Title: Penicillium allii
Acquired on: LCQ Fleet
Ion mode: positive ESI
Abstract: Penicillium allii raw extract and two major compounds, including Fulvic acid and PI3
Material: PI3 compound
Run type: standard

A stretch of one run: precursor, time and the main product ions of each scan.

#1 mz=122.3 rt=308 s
78.9;0.06
80.8;0.20
89.9;0.05
101.9;1.00
103.9;0.13
104.9;0.14
110.1;0.21
110.8;0.95
122.0;0.08

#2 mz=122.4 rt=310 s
80.7;0.05
101.9;0.85
104.0;0.07
104.9;0.04
110.0;0.12
110.7;1.00
122.1;0.06

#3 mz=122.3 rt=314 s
78.9;0.05
80.8;0.16
89.9;0.05
94.9;0.04
101.9;0.72
103.9;0.16
104.9;0.10
110.5;1.00
122.0;0.08

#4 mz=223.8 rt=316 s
149.1;0.04
165.0;0.08
177.0;0.66
178.0;0.13
179.1;0.06
180.0;0.06
181.0;0.03
182.1;0.09
183.0;0.94
195.2;0.04
196.1;0.03
200.8;1.00
205.2;0.32
206.1;0.17
207.0;0.19
209.1;0.07
211.1;0.03
224.1;0.04

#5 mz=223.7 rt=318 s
147.1;0.03
149.0;0.07
163.1;0.05
164.1;0.03
165.0;0.06
177.0;1.00
178.2;0.05
181.2;0.06
182.1;0.14
182.9;0.54
187.1;0.03
195.0;0.07
200.4;0.22
201.0;0.44
205.1;0.32
206.1;0.12
207.0;0.08
209.1;0.07

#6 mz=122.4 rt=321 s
80.7;0.11
101.9;1.00
104.0;0.07
104.9;0.06
110.2;0.35
110.8;0.82
122.1;0.08

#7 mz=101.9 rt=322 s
90.3;1.00
98.0;0.04
99.2;0.72
101.9;0.03

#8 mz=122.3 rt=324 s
78.8;0.04
80.8;0.19
89.9;0.04
93.9;0.03
101.9;0.81
103.9;0.14
104.9;0.12
110.0;0.23
110.7;1.00
122.0;0.11

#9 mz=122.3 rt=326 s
78.9;0.05
80.8;0.20
90.0;0.06
95.0;0.04
101.9;0.69
103.9;0.20
104.8;0.17
110.5;1.00
122.0;0.15

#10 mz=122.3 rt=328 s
78.9;0.06
80.8;0.19
89.8;0.06
93.9;0.06
95.0;0.05
101.9;1.00
103.9;0.23
104.9;0.18
110.2;0.37
110.8;0.84
122.0;0.09

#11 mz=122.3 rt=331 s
78.9;0.03
80.8;0.19
89.9;0.05
101.9;0.77
104.0;0.13
104.9;0.10
109.9;0.11
110.7;1.00
119.7;0.04
122.0;0.13

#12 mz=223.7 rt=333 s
147.1;0.03
149.0;0.07
164.2;0.04
165.1;0.07
167.0;0.04
177.0;1.00
178.0;0.08
181.2;0.05
182.0;0.15
182.9;0.65
195.1;0.07
200.9;0.69
205.1;0.43
206.1;0.19
207.1;0.09
209.0;0.04
